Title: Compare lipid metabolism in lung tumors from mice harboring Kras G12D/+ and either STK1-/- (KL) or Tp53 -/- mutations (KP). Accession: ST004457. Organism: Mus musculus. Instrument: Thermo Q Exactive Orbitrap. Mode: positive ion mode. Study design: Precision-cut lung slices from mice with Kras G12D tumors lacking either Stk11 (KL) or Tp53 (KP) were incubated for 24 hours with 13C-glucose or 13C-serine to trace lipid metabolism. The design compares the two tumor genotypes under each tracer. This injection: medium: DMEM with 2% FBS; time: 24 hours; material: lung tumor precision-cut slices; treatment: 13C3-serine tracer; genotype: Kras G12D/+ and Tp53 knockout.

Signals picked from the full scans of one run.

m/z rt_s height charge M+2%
680.425 355 8.8e5 1 -
355.215 356 6.8e6 1 5
304.300 356 5.0e6 1 3
292.284 356 4.6e6 1 -
556.442 356 3.5e6 1 5
377.197 356 3.3e6 1 4
704.515 356 2.4e6 1 8
297.240 356 2.2e6 1 -
372.241 356 2.0e6 1 6
399.179 356 1.4e6 1 -
279.195 356 1.2e6 1 -
636.399 356 1.2e6 1 -
305.247 356 9.0e5 1 -
512.416 356 6.0e6 1 4
592.372 356 1.7e6 1 5
341.305 357 8.8e5 1 -
421.223 357 6.4e6 1 4
548.346 357 3.0e6 1 5
429.318 357 2.4e6 1 2
399.241 357 1.5e6 1 -
473.345 357 1.3e6 1 -
407.337 357 1.3e6 1 -
341.266 357 1.1e6 1 -
480.271 357 1.0e6 1 -
363.310 358 6.2e6 1 2
465.249 358 3.6e6 1 5
660.489 358 3.2e6 1 9
385.292 358 1.4e6 1 -
443.205 358 1.3e6 1 -
321.263 358 1.1e6 1 -
524.297 358 7.8e5 1 -
443.267 358 7.4e5 1 -
487.231 358 7.2e5 1 -
440.358 358 9.4e5 1 -
542.309 359 4.9e6 1 5
509.335 359 1.8e6 1 4
343.154 360 1.1e6 1 -
616.463 360 3.4e6 1 7
365.136 360 8.9e5 1 -
437.374 361 2.4e6 1 4
299.258 361 1.1e6 1 -
277.237 362 1.6e6 1 -
269.248 362 1.5e6 1 -
274.274 362 4.0e6 1 -
396.332 362 7.7e5 1 -
572.437 363 3.5e6 1 5
288.253 363 1.9e6 1 -
414.321 363 1.2e6 1 -
335.165 363 1.0e6 1 -
357.147 363 8.1e5 1 -
466.293 363 1.4e6 1 -
490.293 363 9.7e5 1 -
638.403 364 3.4e6 1 7
498.306 365 7.0e5 1 -
528.411 366 3.6e6 1 5
396.311 367 2.3e6 1 -
307.263 367 1.4e6 1 -
586.301 368 7.9e5 1 -
546.309 369 2.7e6 1 4
564.319 369 1.1e6 1 -
484.384 370 3.6e6 1 6
596.356 370 1.3e6 1 7
291.253 370 8.1e5 1 -
489.298 370 3.7e6 1 3
610.371 371 7.7e5 1 -
355.224 371 1.8e6 1 -
664.345 372 7.0e5 1 -
440.358 373 3.6e6 1 3
417.336 373 1.3e6 1 -
655.381 373 3.4e6 1 6
483.368 373 2.1e6 1 -
289.154 373 2.1e6 1 -
421.232 373 1.9e6 1 7
652.382 373 1.1e6 1 -
533.336 373 1.0e6 1 -
672.408 373 8.4e5 1 -
299.162 373 8.1e5 1 -
337.273 374 1.6e6 1 -
677.363 374 1.4e6 1 8
335.125 374 9.1e5 1 -
361.222 374 5.6e6 1 2
383.204 374 1.5e6 1 -
313.143 375 2.5e6 1 -
597.303 375 1.4e6 1 -
259.154 375 1.2e6 1 -
666.397 375 1.2e6 1 -
603.293 376 7.4e6 1 6
621.303 376 4.2e6 1 6
361.273 376 2.9e6 1 -
579.293 376 2.6e6 1 6
458.292 376 2.4e6 1 -
627.293 376 2.1e6 1 9
643.285 376 2.0e6 1 5
476.303 376 1.9e6 1 -
304.289 376 1.2e6 1 -
664.418 376 1.2e6 1 11
645.303 376 1.1e6 1 -
440.282 376 1.0e6 1 -
498.285 376 8.6e5 1 -
624.387 376 8.0e5 1 -
385.273 376 1.1e6 1 -
552.270 376 7.8e5 - -
667.285 376 7.3e5 1 -
396.332 377 2.7e6 1 -
492.308 377 2.4e6 1 -
718.531 377 1.0e6 1 10
546.283 377 3.4e6 1 10
592.324 377 1.6e6 1 -
570.282 377 1.2e6 1 17
440.337 377 1.1e6 1 -
573.293 377 9.0e5 1 -
522.283 377 8.9e5 1 16
330.264 377 7.4e5 1 -
568.324 378 2.7e6 1 5
549.293 378 1.0e6 1 -
279.159 378 6.8e6 1 -
301.141 378 3.5e6 1 -
490.290 378 1.5e6 1 -
298.347 379 5.6e6 1 2
273.185 379 3.8e6 1 -
385.306 379 7.3e5 1 -
339.289 379 1.4e6 1 -
599.365 380 2.8e6 1 6
618.337 380 2.0e6 1 6
674.505 380 1.9e6 1 8
638.402 381 6.9e6 1 7
335.279 381 1.7e6 1 -
352.305 381 1.2e6 1 -
660.384 381 1.1e6 1 -
550.277 381 7.5e5 1 -
509.287 382 1.4e6 1 -
557.287 382 1.2e6 1 -
491.277 382 1.2e6 1 -
533.287 382 7.9e5 1 -
613.381 382 6.1e6 1 6
630.478 382 3.3e6 1 7
539.277 382 1.5e6 1 -
515.277 382 1.1e6 1 -
393.308 383 7.0e6 1 4
632.353 383 3.6e6 1 7
741.646 383 1.5e6 1 12
530.288 383 4.3e6 1 4
715.366 383 1.4e6 1 15
636.387 384 5.9e6 1 -
512.277 384 2.9e6 1 5
552.270 384 1.6e6 1 -
554.287 384 1.2e6 - -
536.277 384 8.4e5 - -
455.336 384 8.3e5 1 -
430.375 384 1.4e6 1 -
409.282 384 7.3e5 1 -
658.369 385 7.7e5 1 -
586.452 386 3.7e6 1 5
671.340 386 8.1e5 - -
308.279 386 7.5e5 1 -
420.310 386 7.0e5 1 -
624.387 387 4.3e6 1 8
291.253 387 2.6e6 1 -
506.264 388 7.6e5 - -
542.324 388 7.6e5 1 -
422.326 388 7.5e5 - -
299.305 388 1.1e6 1 -
573.303 389 6.8e6 1 6
313.273 389 4.0e6 1 -
595.285 389 3.2e6 1 5
655.315 389 8.9e5 1 -
542.426 390 3.8e6 1 4
276.290 391 2.2e6 1 -
356.246 391 1.2e6 1 -
678.478 391 7.1e5 1 -
501.292 391 1.5e6 1 -
672.384 391 1.3e6 1 -
660.384 392 4.3e6 1 7
498.282 392 2.1e6 1 13
641.412 392 1.8e6 1 13
653.412 392 1.4e6 1 -
426.261 393 1.1e6 1 -
524.298 393 4.3e6 1 -
498.400 393 3.2e6 1 4
594.376 393 9.9e5 1 -
571.343 393 7.3e5 - -
280.263 394 1.1e6 1 -
634.452 394 8.3e5 1 -
298.274 395 1.5e6 1 -
542.324 395 2.7e6 1 6
584.473 396 1.1e6 1 -
303.289 396 3.5e6 1 -
467.277 397 4.9e6 1 4
485.287 397 4.8e6 1 3
383.246 397 2.4e6 1 -
320.316 397 2.3e6 1 -
507.269 397 2.2e6 1 -
540.447 397 2.0e6 1 -
449.266 397 2.0e6 1 -
400.273 397 1.1e6 1 -
258.243 397 1.0e6 1 -
405.228 397 8.8e5 1 -
454.374 398 3.0e6 1 5
496.420 398 2.7e6 1 -
518.324 398 1.0e6 1 -
